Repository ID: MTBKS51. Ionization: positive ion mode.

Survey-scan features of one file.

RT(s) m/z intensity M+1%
1000 167.039 2.5e2 -
1000 491.428 2.2e2 -
1001 371.319 5.2e2 28
1001 393.310 4.0e2 -
1001 438.403 2.3e2 -
1002 461.387 2.1e2 -
1002 547.498 2.1e2 -
1003 468.434 3.1e2 -
1003 542.461 2.0e2 -
1003 676.671 2.0e2 42
1003 670.605 2.3e2 -
1004 572.514 2.9e2 -
1004 658.629 2.5e2 53
1004 575.534 2.2e2 -
1007 440.368 2.6e2 -
1007 612.540 2.5e2 -
1007 451.401 2.3e2 -
1007 583.599 2.3e2 -
1007 684.612 2.2e2 -
1007 563.535 2.9e2 -
1008 393.322 2.3e2 -
1009 586.530 3.0e2 -
1009 553.552 2.7e2 -
1009 525.516 2.6e2 -
1009 624.640 2.7e2 -
1009 493.450 2.4e2 -
1010 658.627 2.3e2 -
1010 556.476 2.6e2 -
1011 454.413 3.2e2 -
1011 476.426 2.2e2 -
1011 584.518 2.3e2 -
1011 503.427 2.3e2 -
1011 589.549 2.2e2 -
1011 615.537 2.2e2 -
1011 631.594 2.1e2 -
1012 536.169 1.3e3 50
1012 619.597 2.7e2 -
1012 658.520 2.5e2 49
1012 684.616 2.4e2 -
1012 547.502 2.1e2 -
1012 495.469 2.3e2 -
1012 664.667 2.1e2 -
1012 640.573 2.1e2 -
1012 623.626 2.1e2 -
1013 572.499 3.5e2 -
1013 479.433 2.5e2 -
1013 614.565 3.0e2 -
1014 503.436 2.3e2 -
1014 533.490 2.1e2 -
1014 640.583 2.1e2 -
1015 612.547 2.3e2 -
1015 467.432 2.1e2 -
1016 440.368 2.5e2 -
1016 482.450 4.5e2 -
1016 597.611 2.3e2 -
1016 612.535 2.1e2 -
1017 1511.022 7.3e2 102
1017 1515.985 3.4e2 100
1017 790.545 3.3e2 51
1017 747.509 2.8e2 -
1017 760.447 2.5e2 46
1017 815.535 2.1e2 77
1017 764.530 7.7e3 43
1017 585.456 1.6e3 -
1017 769.490 1.2e3 50
1017 778.547 9.9e2 51
1017 738.481 8.6e2 47
1017 834.577 6.2e2 53
1017 698.451 4.9e2 46
1017 720.421 3.3e2 49
1017 572.513 2.9e2 -
1017 785.463 2.9e2 62
1017 808.556 2.9e2 -
1017 831.574 2.5e2 -
1017 848.584 2.3e2 55
1017 792.566 2.3e2 54
1017 800.481 2.2e2 50
1017 650.545 2.0e2 -
1018 565.545 3.1e2 -
1018 808.548 2.8e2 -
1018 658.427 2.7e2 -
1018 743.438 2.6e2 54
1019 502.436 2.2e2 -
1019 563.486 7.7e2 -
1019 702.217 2.5e2 -
1021 339.347 1.4e3 -
1021 675.677 8.8e2 65
1021 489.415 2.3e2 -
1021 338.875 2.3e2 -
1021 954.612 9.3e2 54
1021 613.515 2.4e2 -
1021 645.612 2.1e2 -
1021 228.201 2.1e2 -
1022 570.479 3.1e2 -
1022 617.574 2.4e2 -
1022 495.464 2.4e2 -
1022 626.566 2.3e2 -
1022 959.569 4.1e2 57
1022 684.605 2.9e2 -
1022 670.612 2.9e2 -
1022 529.437 2.4e2 -
1022 455.421 2.3e2 -
1022 631.592 2.0e2 -
1023 572.497 4.4e2 -
1023 570.486 3.2e2 -
1023 615.535 2.6e2 -
1023 526.433 2.3e2 -
1023 441.385 2.2e2 -
1024 466.438 3.6e2 -
1024 567.565 3.1e2 -
1024 633.614 2.8e2 -
1024 654.601 2.3e2 -
1024 606.598 7.4e2 -
1024 507.470 2.9e2 -
1024 461.386 2.5e2 -
1024 686.650 2.1e2 -
1025 482.463 3.9e2 -
1025 549.520 3.1e2 -
1025 561.522 2.3e2 -
1025 445.338 2.2e2 -
1025 524.518 6.2e2 -
1025 619.599 3.2e2 -
1025 547.501 2.6e2 -
1025 640.586 2.1e2 -
1026 503.429 2.7e2 -
1026 517.444 2.6e2 -
1026 582.595 5.8e2 -
1026 630.597 4.5e2 -
1026 505.448 2.9e2 -
1026 674.657 2.9e2 -
1026 491.435 2.8e2 -
1026 672.638 2.6e2 -
1026 483.465 2.2e2 -
1026 439.403 2.1e2 -
1027 644.610 3.9e2 -
1027 603.564 2.7e2 -
1027 617.582 2.5e2 -
1027 698.625 2.4e2 -
1027 437.386 2.3e2 -
1027 594.597 8.0e2 43
1027 604.583 6.6e2 -
1027 632.613 5.6e2 -
1027 567.572 3.2e2 -
1027 609.614 3.2e2 -
1027 525.519 2.9e2 -
1027 640.578 2.4e2 -
1027 487.395 2.1e2 -
1028 618.598 6.4e2 -
1028 528.434 3.6e2 -
1028 581.583 3.5e2 -
1028 484.392 3.3e2 -
1028 511.504 2.5e2 -
1028 473.384 2.1e2 -
1028 688.671 2.1e2 -
1028 620.613 7.0e2 46
1028 607.600 3.8e2 -
1028 553.552 3.4e2 -
1028 577.550 3.2e2 -
1028 614.565 3.1e2 -
1028 612.550 2.9e2 -
1028 674.657 2.9e2 -
1028 498.502 2.9e2 -
1028 589.545 2.6e2 -
1028 449.388 2.5e2 -
1028 531.466 2.3e2 -
1028 557.471 2.1e2 -
1029 592.583 7.7e2 -
1029 596.609 5.6e2 45
1029 616.580 4.9e2 -
1029 480.454 4.2e2 -
1029 598.532 2.2e2 -
1029 440.387 4.1e2 -
1029 605.582 3.5e2 -
1029 539.536 3.4e2 -
1029 542.457 2.8e2 -
1029 495.468 2.8e2 -
1029 626.568 2.5e2 -
1029 615.542 2.4e2 -
1030 567.568 3.1e2 -
1030 451.404 2.9e2 -
1030 583.600 2.6e2 -
1030 571.480 2.5e2 -
1030 554.563 4.6e2 -
1030 656.594 3.3e2 -
1030 438.404 3.2e2 -
1031 556.477 2.9e2 -
1031 573.491 2.6e2 -
1031 436.395 2.6e2 -
1031 533.489 2.4e2 -
1031 637.644 2.1e2 -
1031 608.612 7.0e2 -
1031 622.627 5.8e2 -
1031 586.529 3.6e2 -
1031 419.328 2.9e2 -
1031 529.446 2.8e2 -
1031 516.456 2.7e2 -
1031 647.631 2.4e2 -
1031 631.597 2.3e2 -
1032 600.544 3.8e2 -
1032 764.540 5.3e2 50
1032 763.520 4.4e2 -
1032 750.528 4.1e2 57
1032 765.542 2.5e2 -
1032 694.508 2.2e2 55
1033 663.464 4.1e2 49
1033 645.614 2.1e2 -
1034 589.554 2.5e2 -
1034 423.358 2.1e2 -
1035 452.422 3.3e2 -
1036 589.545 2.6e2 -
1036 654.596 2.3e2 -
1036 636.641 4.5e2 -
1036 662.657 3.4e2 -
1036 542.466 2.6e2 -
1037 496.484 4.7e2 -
1037 572.516 3.4e2 -
1037 593.585 3.9e2 -
1037 660.643 3.6e2 -
1038 450.410 2.9e2 -
1038 529.441 2.6e2 -
1038 698.623 2.6e2 -
1039 684.207 5.3e2 68
1039 610.624 4.7e2 44
1039 419.335 2.8e2 -
1039 628.575 3.5e2 -
1039 503.434 2.1e2 -
1040 561.519 2.5e2 -
1040 647.630 2.4e2 -
1040 652.672 2.1e2 -
1041 440.361 2.5e2 -
1041 589.542 2.5e2 -
1042 614.542 4.3e2 -
1042 523.503 3.5e2 -
1042 584.513 2.6e2 -
1042 467.435 2.6e2 -
1042 453.419 2.3e2 -
1042 611.628 2.2e2 -
1042 569.585 2.2e2 -
1043 542.456 2.8e2 -
1043 533.484 2.5e2 -
1043 543.458 2.1e2 -
1043 611.632 2.1e2 -
1043 686.657 2.2e2 -
1043 626.565 2.2e2 -
1043 483.471 2.0e2 -
1044 816.643 2.1e2 59
1044 645.612 2.1e2 -
1044 648.643 4.4e2 -
1044 614.556 4.0e2 -
1044 482.467 3.9e2 -
1044 766.548 3.8e2 53
1044 498.504 2.9e2 43
1044 542.465 2.9e2 -
1045 634.628 5.6e2 -
1045 646.628 4.7e2 -
1045 640.594 2.8e2 -
1045 502.439 2.5e2 -
1045 454.437 2.8e2 -
1045 516.453 2.7e2 -
1045 519.469 2.7e2 -
1046 656.596 2.8e2 58
1046 640.577 2.4e2 -
1046 600.538 3.4e2 -
1047 728.594 3.5e2 42
1047 575.534 2.7e2 -
1047 792.564 2.2e3 49
1047 797.519 9.2e2 49
1047 610.624 4.9e2 -
1047 613.496 4.4e2 -
1047 806.578 4.1e2 53
1047 440.388 4.0e2 -
1047 766.517 3.2e2 54
1047 615.537 2.6e2 -
1047 678.685 2.1e2 -
1048 685.594 2.4e2 -
1048 649.645 2.2e2 -
1049 582.595 4.8e2 -
1049 454.419 3.8e2 -
1049 643.577 2.0e2 -
1049 567.563 3.0e2 -
1049 396.347 2.5e2 -
1049 652.664 2.3e2 -
1049 641.552 2.2e2 -
1050 482.462 3.9e2 -
1050 640.573 3.5e2 -
1050 563.534 3.4e2 -
1050 656.604 3.1e2 -
1050 589.550 2.5e2 -
1050 631.597 2.2e2 -
1050 462.409 2.7e2 -
1050 686.652 2.2e2 -
1050 448.392 2.1e2 -
1051 596.509 2.9e2 -
1051 624.638 3.9e2 -
1051 585.504 2.1e2 -
1052 586.532 3.2e2 -
1052 684.609 2.9e2 -
1052 557.468 2.5e2 -
1052 571.486 2.2e2 -
1052 478.440 4.1e2 -
1052 670.609 2.8e2 -
1052 545.480 2.2e2 -
1053 464.426 3.5e2 -
1053 623.629 2.9e2 -
1053 633.614 2.8e2 -
1053 598.531 2.6e2 -
1053 513.421 2.2e2 -
1053 668.613 2.1e2 -
1054 424.385 2.7e2 -
1054 497.486 2.2e2 -
1054 572.500 4.2e2 -
1055 572.512 4.0e2 -
1055 445.337 2.2e2 -
1055 688.669 2.1e2 50
1055 670.601 3.2e2 -
1056 144.984 6.2e2 -
1056 146.985 3.9e2 -
1056 454.436 2.6e2 -
1057 401.294 2.3e2 -
1059 445.331 2.7e2 -
1059 540.550 4.4e2 -
1059 533.479 2.7e2 -
1059 626.566 2.2e2 -
1060 699.508 4.0e2 66
1060 612.549 2.4e2 -
1060 547.501 3.0e2 -
1060 515.435 2.1e2 -
1061 600.545 3.6e2 -
1061 638.659 2.6e2 -
1062 628.574 3.4e2 -
1062 495.466 2.9e2 -
1062 531.463 2.7e2 -
1062 585.485 2.0e2 -
1062 468.450 3.4e2 -
1062 490.439 3.4e2 -
1062 567.569 2.9e2 -
1062 489.413 2.7e2 -
1062 453.419 2.6e2 -
1063 440.393 3.9e2 -
1063 476.423 3.0e2 -
1063 445.341 2.6e2 -
1063 473.383 2.4e2 -
1063 614.547 4.1e2 -
1063 650.656 3.5e2 -
1063 591.567 3.4e2 -
1063 529.446 3.1e2 -
1063 656.595 3.0e2 -
1063 516.456 2.7e2 -
1063 561.517 2.4e2 -
1063 447.372 2.0e2 -
1064 466.439 3.8e2 -
1064 642.590 3.2e2 -
1064 493.452 2.9e2 -
1064 654.603 2.4e2 -
1064 649.647 2.2e2 -
1064 554.564 4.4e2 -
1064 586.528 3.7e2 -
1064 549.519 3.2e2 -
1064 523.500 3.2e2 -
1064 475.402 2.9e2 -
1064 638.653 2.9e2 -
1064 491.435 2.9e2 -
1064 419.340 2.7e2 -
1064 545.480 2.4e2 -
1064 559.498 2.2e2 -
1064 437.389 2.1e2 -
1064 527.442 2.1e2 -
1065 552.549 7.0e2 -
1065 482.467 4.1e2 -
1065 507.467 3.3e2 -
1065 479.437 2.9e2 -
1065 410.362 2.9e2 -
1065 635.631 2.8e2 -
1065 462.406 2.5e2 -
1065 575.534 2.5e2 -
1065 461.387 2.4e2 -
1065 488.422 2.4e2 -
1065 422.377 2.2e2 -
1065 631.598 2.2e2 -
1065 712.640 2.2e2 -
1065 423.369 2.1e2 -
1065 611.635 2.1e2 -
1065 668.611 2.0e2 -
1065 570.489 3.4e2 -
1065 658.624 3.3e2 -
1065 505.450 2.9e2 -
1065 542.458 2.8e2 -
1065 533.483 2.7e2 -
1065 517.446 2.7e2 -
1065 407.340 2.4e2 -
1065 497.482 2.2e2 -
1065 585.496 2.2e2 -
1065 557.477 2.0e2 -
1066 477.420 2.9e2 -
1066 463.403 2.8e2 -
1066 664.670 2.7e2 -
1066 684.615 2.6e2 -
1066 676.671 2.5e2 -
1066 502.437 2.3e2 -
1066 483.466 2.2e2 -
